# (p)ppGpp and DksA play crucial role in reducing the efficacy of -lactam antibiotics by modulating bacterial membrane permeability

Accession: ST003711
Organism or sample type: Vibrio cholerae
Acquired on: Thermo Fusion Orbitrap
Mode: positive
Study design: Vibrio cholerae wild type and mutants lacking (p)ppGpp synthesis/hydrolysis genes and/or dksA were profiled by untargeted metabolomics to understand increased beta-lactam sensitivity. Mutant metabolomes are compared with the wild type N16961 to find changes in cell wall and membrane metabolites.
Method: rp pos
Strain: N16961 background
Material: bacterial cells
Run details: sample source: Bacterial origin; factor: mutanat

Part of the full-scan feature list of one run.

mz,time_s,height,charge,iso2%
336.593,185,1.7e4,2,-
637.118,185,6.9e3,-,-
394.347,185,4.7e3,-,-
679.105,185,3.8e3,-,-
595.155,185,3.0e3,-,-
635.142,187,2.3e4,-,-
90.948,187,8.3e3,-,-
326.057,187,7.3e3,-,-
651.107,187,5.4e3,-,-
711.127,187,4.7e3,-,-
81.045,187,4.2e3,-,-
124.120,187,3.9e3,-,-
206.067,187,3.8e3,-,-
404.127,187,3.0e3,-,-
139.039,187,3.0e3,-,-
127.075,189,1.5e4,-,-
248.077,189,1.1e4,-,-
183.101,189,8.8e3,-,-
137.096,189,7.5e3,-,-
171.102,189,6.5e3,-,-
237.184,189,5.4e3,-,-
161.096,189,5.2e3,-,-
229.180,189,4.6e3,-,-
256.160,189,3.9e3,-,-
153.055,189,3.3e3,-,-
391.115,189,3.0e3,-,-
320.288,189,2.8e3,-,-
223.096,189,2.7e3,-,-
220.064,190,2.5e4,-,-
260.161,190,7.7e3,-,-
165.127,190,4.8e3,-,-
142.167,190,4.5e3,-,-
95.049,190,3.6e3,-,-
100.084,192,7.7e3,-,-
278.183,192,4.7e3,-,-
223.160,192,4.5e3,-,-
146.938,192,4.1e3,-,-
142.131,192,3.2e3,-,-
266.978,192,3.1e3,-,-
143.143,194,1.7e4,-,-
191.179,194,4.8e3,-,-
285.243,194,4.0e3,-,-
187.097,194,4.0e3,-,-
175.111,194,3.8e3,-,-
113.023,194,3.2e3,-,-
376.260,194,2.9e3,-,-
179.107,196,4.3e3,-,-
301.059,196,3.9e3,-,-
245.949,196,3.9e3,-,-
251.237,196,3.9e3,-,-
80.948,196,3.2e3,-,-
127.050,197,1.7e4,-,-
374.103,197,8.9e3,-,-
203.179,197,8.9e3,-,-
215.201,197,5.6e3,-,-
227.164,197,5.2e3,-,-
112.084,197,4.1e3,-,-
152.017,197,3.6e3,-,-
179.179,197,3.5e3,-,-
217.159,197,2.8e3,-,-
215.139,199,3.1e4,-,-
277.180,199,2.1e4,-,-
167.107,199,1.2e4,-,-
299.258,199,1.2e4,-,-
115.039,199,6.3e3,-,-
239.149,199,5.1e3,-,-
139.139,199,4.6e3,-,-
207.211,199,4.2e3,-,-
96.089,199,4.2e3,-,-
150.113,199,3.1e3,-,-
213.221,201,7.9e3,-,-
183.102,201,7.6e3,-,-
228.204,201,3.7e3,-,-
201.112,201,3.3e3,-,-
617.197,201,3.1e3,-,-
169.047,203,1.8e4,-,-
129.055,203,1.4e4,-,-
248.967,203,8.8e3,-,-
276.155,203,7.9e3,-,-
235.246,203,7.6e3,-,-
383.168,203,5.3e3,-,-
520.139,203,4.9e3,-,-
159.113,203,4.8e3,-,-
161.970,203,4.8e3,-,-
253.180,203,4.1e3,-,-
300.079,203,3.6e3,-,-
104.079,203,3.2e3,-,-
111.023,205,2.0e4,-,-
193.122,205,5.9e3,-,-
203.143,205,4.2e3,-,-
172.141,205,4.2e3,-,-
302.144,205,3.5e3,-,-
122.089,205,2.9e3,-,-
217.216,206,2.9e4,-,-
85.065,206,1.6e4,-,-
228.171,206,1.3e4,-,-
259.165,206,1.2e4,-,-
149.133,206,7.8e3,-,-
300.061,206,5.5e3,-,-
119.070,206,4.2e3,-,-
150.006,206,3.6e3,-,-
226.159,206,3.6e3,-,-
243.196,206,3.3e3,-,-
231.196,206,3.2e3,-,-
195.102,206,2.6e3,-,-
259.093,208,1.5e4,-,-
306.081,208,5.7e3,-,-
178.964,208,5.2e3,-,-
346.161,208,4.3e3,-,-
250.201,208,3.9e3,-,-
321.319,208,3.8e3,-,-
142.131,208,3.3e3,-,-
265.180,208,3.0e3,-,-
120.981,210,1.7e4,-,-
130.965,210,1.5e4,-,-
463.146,210,1.4e4,-,-
288.203,210,5.5e3,-,-
189.112,210,4.3e3,-,-
267.268,210,3.4e3,-,-
449.122,212,5.6e3,-,-
80.948,212,4.2e3,-,-
617.200,212,3.3e3,-,-
236.173,212,2.9e3,-,-
465.128,212,2.8e3,-,-
139.018,213,1.6e4,-,-
167.143,213,1.2e4,-,-
128.115,213,5.9e3,-,-
203.164,213,5.5e3,-,-
237.184,213,5.2e3,-,-
313.214,213,5.1e3,-,-
659.148,213,4.2e3,-,-
241.205,213,4.2e3,-,-
205.988,213,4.1e3,-,-
136.076,213,4.1e3,-,-
257.211,213,3.8e3,-,-
113.019,213,3.6e3,-,-
70.065,213,3.3e3,-,-
205.195,215,2.0e4,1,-
357.067,215,7.3e3,-,-
255.196,215,4.5e3,-,-
117.102,215,3.7e3,-,-
95.061,215,3.5e3,-,-
197.116,215,2.7e3,-,-
130.965,217,1.6e4,-,-
237.221,217,1.1e4,-,-
680.110,217,1.1e4,-,-
455.407,217,6.4e3,-,-
217.107,217,6.3e3,-,-
233.190,217,3.0e3,-,-
185.154,219,2.1e4,-,-
209.190,219,8.3e3,-,-
346.055,219,7.9e3,-,-
253.253,219,5.7e3,-,-
223.160,219,5.6e3,-,-
450.114,219,4.1e3,-,-
256.079,219,4.0e3,-,-
223.097,219,3.3e3,-,-
120.981,220,1.5e4,-,-
304.150,220,9.4e3,-,-
456.209,220,8.2e3,-,-
702.092,220,5.5e3,-,-
115.039,220,5.2e3,-,-
151.975,220,4.6e3,-,-
161.117,220,3.8e3,-,-
521.136,220,3.8e3,-,-
164.980,220,3.5e3,-,-
255.243,220,3.0e3,-,-
380.112,222,1.6e4,-,-
422.123,222,6.6e3,-,-
292.220,222,4.2e3,-,-
241.253,222,3.9e3,-,-
81.053,222,3.5e3,-,-
159.969,224,5.9e3,-,-
278.233,224,3.7e3,-,-
111.044,226,9.5e3,-,-
237.184,226,6.0e3,-,-
276.156,226,5.0e3,-,-
155.070,226,3.9e3,-,-
158.081,226,3.6e3,-,-
203.059,226,3.6e3,-,-
81.045,226,3.2e3,-,-
239.165,226,2.4e3,-,-
177.992,228,6.3e3,-,-
203.143,228,4.8e3,-,-
394.347,228,4.4e3,-,-
116.017,228,3.9e3,-,-
179.179,228,3.7e3,-,-
219.134,229,1.7e4,-,-
297.229,229,1.4e4,-,-
205.122,229,5.2e3,-,-
373.081,229,4.7e3,-,-
252.189,229,4.4e3,-,-
691.103,229,3.8e3,-,-
148.976,231,3.0e4,-,-
234.097,231,2.0e4,-,-
526.641,231,1.7e4,-,-
120.981,231,1.5e4,-,-
146.081,231,5.1e3,-,-
139.050,231,4.8e3,-,-
112.076,231,4.1e3,-,-
143.997,231,3.6e3,-,-
173.079,233,4.3e3,-,-
290.171,235,1.0e4,-,-
131.070,235,9.3e3,-,-
280.097,235,4.2e3,-,-
322.055,236,2.9e4,-,-
187.097,236,4.4e3,-,-
141.055,236,3.1e3,-,-
189.123,238,1.5e4,-,-
595.171,238,8.0e3,-,-
115.039,238,5.6e3,-,-
520.139,238,4.4e3,-,-
161.970,238,3.4e3,-,-
84.081,238,3.2e3,-,-
320.288,238,3.0e3,-,-
159.113,240,6.4e3,-,-
118.050,240,6.0e3,-,-
256.160,240,4.7e3,-,-
274.176,240,4.1e3,-,-
211.133,240,3.2e3,-,-
880.190,242,1.7e4,1,-
605.676,242,1.2e4,2,-
175.133,242,6.6e3,-,-
179.106,242,4.2e3,-,-
203.107,242,4.0e3,-,-
316.187,244,2.9e4,-,-
391.109,244,2.2e4,-,-
169.159,244,1.2e4,-,-
405.125,244,8.9e3,-,-
276.119,244,8.8e3,-,-
171.102,244,7.2e3,-,-
902.172,244,6.0e3,-,-
205.988,244,5.5e3,-,-
199.133,244,4.8e3,-,-
236.209,244,4.1e3,-,-
241.180,244,4.1e3,-,-
117.989,244,4.0e3,-,-
136.076,244,3.8e3,-,-
111.055,244,3.6e3,-,-
93.013,244,3.6e3,-,-
469.106,245,2.8e4,-,-
334.161,245,2.3e4,-,-
173.079,245,1.5e4,-,-
183.102,245,9.3e3,-,-
115.039,245,5.2e3,-,-
151.975,245,4.8e3,-,-
119.070,245,3.6e3,-,-
137.030,245,3.5e3,-,-
183.174,247,1.4e4,-,-
468.102,247,1.1e4,-,-
393.083,247,9.1e3,-,-
201.149,247,7.9e3,-,-
198.037,247,6.5e3,-,-
594.158,247,4.8e3,-,-
185.006,247,4.1e3,-,-
203.143,247,4.0e3,-,-
117.055,247,4.0e3,-,-
242.220,247,4.0e3,-,-
165.127,247,3.9e3,-,-
617.196,247,3.6e3,-,-
289.237,247,3.6e3,-,-
151.045,247,3.4e3,-,-
195.123,249,1.6e4,-,-
664.231,249,1.1e4,-,-
165.139,249,5.5e3,-,-
81.045,249,4.0e3,-,-
246.206,251,2.2e4,-,-
198.985,251,2.1e4,-,-
318.166,251,1.5e4,-,-
167.107,251,1.2e4,-,-
141.091,251,1.2e4,-,-
151.097,251,7.3e3,-,-
163.018,251,4.8e3,-,-
225.149,251,3.6e3,-,-
216.129,251,3.6e3,-,-
464.143,252,1.2e4,-,-
147.014,252,7.4e3,-,-
431.086,252,3.8e3,-,-
282.279,252,3.4e3,-,-
121.008,254,2.5e4,-,-
375.224,254,2.3e4,-,-
508.045,254,1.4e4,-,-
502.029,254,8.8e3,-,-
222.113,254,6.5e3,-,-
351.041,254,6.4e3,-,-
530.028,254,6.2e3,-,-
241.205,254,4.7e3,-,-
83.049,254,4.1e3,-,-
590.671,256,2.9e4,-,-
246.097,256,2.7e4,-,-
429.089,256,1.6e4,-,-
227.064,256,1.0e4,-,-
601.662,256,8.5e3,-,-
591.172,256,8.4e3,-,-
177.992,256,4.5e3,-,-
201.112,256,4.1e3,-,-
155.070,256,4.0e3,-,-
239.076,256,3.8e3,-,-
164.093,258,2.5e4,-,-
345.213,258,1.2e4,-,-
194.162,258,4.2e3,-,-
524.660,259,1.9e4,-,-
208.133,259,1.3e4,-,-
205.082,259,8.1e3,-,-
193.122,259,4.8e3,-,-
144.110,259,3.8e3,-,-
221.084,259,3.5e3,-,-
635.627,261,1.5e4,-,-
649.626,261,1.4e4,-,-
357.250,261,8.7e3,-,-
116.107,261,6.3e3,-,-
256.160,261,5.5e3,-,-
628.631,261,5.3e3,-,-
181.987,263,1.2e4,-,-
217.107,263,6.2e3,-,-
173.079,263,5.4e3,-,-
214.090,263,5.1e3,-,-
139.139,263,4.7e3,-,-
81.053,263,4.2e3,-,-
306.243,263,3.8e3,-,-
673.163,265,1.8e4,-,-
144.066,265,1.7e4,-,-
215.139,265,1.7e4,-,-
376.646,265,1.2e4,-,-
340.271,265,9.7e3,-,-
192.138,265,9.2e3,-,-
138.055,265,6.5e3,-,-
449.122,265,5.7e3,-,-
348.070,265,5.7e3,-,-
586.189,267,1.7e4,2,-
226.159,267,6.0e3,-,-
313.214,267,4.5e3,-,-
348.177,268,3.0e4,-,-
594.158,268,3.4e3,-,-
525.134,270,1.6e4,2,-
100.076,270,1.4e4,-,-
130.965,270,1.3e4,-,-
127.050,270,6.0e3,-,-
597.180,270,5.4e3,-,-
444.245,270,4.9e3,-,-
141.055,270,3.6e3,-,-
403.230,272,1.7e4,-,-
373.208,272,9.5e3,-,-
129.054,272,4.7e3,-,-
122.068,272,4.1e3,-,-
768.123,274,1.9e4,-,-
298.115,274,1.4e4,-,-
286.176,274,1.3e4,-,-
141.091,274,1.0e4,-,-
372.319,274,8.2e3,-,-
139.050,274,4.9e3,-,-
394.347,274,4.6e3,-,-
520.139,274,4.6e3,-,-
165.091,275,2.1e4,-,-
260.161,275,1.8e4,-,-
212.053,275,1.3e4,-,-
181.122,275,7.5e3,-,-
115.039,275,4.3e3,-,-
239.095,275,3.9e3,-,-
187.097,275,3.8e3,-,-
162.991,277,3.0e4,-,-
318.202,277,2.9e4,-,-
404.127,277,1.1e4,-,-
113.019,277,4.0e3,-,-
183.102,279,9.5e3,-,-
181.071,279,7.6e3,-,-
343.198,279,6.1e3,-,-
165.127,279,5.9e3,-,-
131.070,279,4.8e3,-,-
385.256,279,4.1e3,-,-
76.039,281,5.5e3,-,-
163.148,281,5.3e3,-,-
348.160,281,4.3e3,-,-
139.075,282,2.1e4,-,-
246.145,282,1.5e4,-,-
277.922,282,3.7e3,-,-
277.249,282,3.3e3,-,-
171.102,284,7.9e3,-,-
159.969,284,5.1e3,-,-
213.221,284,5.1e3,-,-
281.248,284,4.7e3,-,-
396.544,286,7.1e3,-,-
735.305,286,6.7e3,-,-
115.039,288,2.9e4,-,-
141.091,288,1.1e4,-,-
135.023,288,7.8e3,-,-
128.107,288,5.2e3,-,-
270.251,288,3.2e3,-,-
260.161,290,3.1e4,-,-
165.091,290,2.6e4,-,-
320.182,290,1.4e4,-,-
548.090,290,1.2e4,-,-
400.147,290,7.0e3,-,-
237.185,290,5.9e3,-,-
222.149,290,5.1e3,-,-
197.116,290,3.4e3,-,-
250.103,291,2.7e4,-,-
215.066,291,2.5e4,-,-
348.682,291,2.2e4,-,-
187.071,291,1.9e4,-,-
